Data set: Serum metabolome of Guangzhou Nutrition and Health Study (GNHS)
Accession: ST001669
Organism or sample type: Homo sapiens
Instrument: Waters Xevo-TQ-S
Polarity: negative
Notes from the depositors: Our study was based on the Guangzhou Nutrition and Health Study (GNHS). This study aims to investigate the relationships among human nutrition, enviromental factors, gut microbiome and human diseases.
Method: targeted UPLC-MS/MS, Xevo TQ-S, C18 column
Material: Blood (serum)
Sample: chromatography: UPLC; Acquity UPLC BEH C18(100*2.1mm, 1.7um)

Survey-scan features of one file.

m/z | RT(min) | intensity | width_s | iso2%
360.400 | 8.24 | 8.1e3 | 3 | -
357.400 | 8.36 | 2.5e6 | 3 | -
360.400 | 8.37 | 2.2e6 | 3 | -
546.200 | 8.40 | 1.7e5 | 4 | -
357.400 | 8.49 | 2.4e4 | 2 | -
542.200 | 8.80 | 2.2e3 | 2 | -
546.200 | 8.81 | 2.1e5 | 4 | -
357.400 | 9.12 | 3.1e4 | 4 | -
546.200 | 9.16 | 7.4e5 | 1 | -
546.200 | 9.20 | 3.1e6 | 4 | -
357.400 | 9.21 | 1.4e4 | 3 | -
546.200 | 9.23 | 9.4e5 | 4 | -
546.200 | 9.33 | 2.2e5 | 2 | -
546.200 | 9.41 | 4.4e5 | 2 | -
546.200 | 9.46 | 2.3e6 | 4 | -
546.200 | 9.49 | 1.2e6 | 1 | -
546.200 | 9.51 | 3.3e5 | 8 | -
357.400 | 9.71 | 5.7e5 | 3 | -
360.400 | 9.71 | 5.5e5 | 3 | -
357.400 | 9.83 | 5.1e3 | 2 | -
546.200 | 9.93 | 1.5e5 | 17 | -
357.400 | 10.00 | 4.5e5 | 3 | -
357.400 | 10.18 | 1.0e4 | 3 | -
546.200 | 10.28 | 9.4e4 | 3 | -
546.200 | 10.30 | 1.2e5 | 4 | -
542.200 | 10.30 | 1.6e4 | 4 | -
546.200 | 10.43 | 1.9e5 | 5 | -
357.400 | 10.44 | 4.4e3 | 1 | -
357.400 | 10.53 | 6.8e3 | 2 | -
546.200 | 10.93 | 1.4e5 | 10 | -
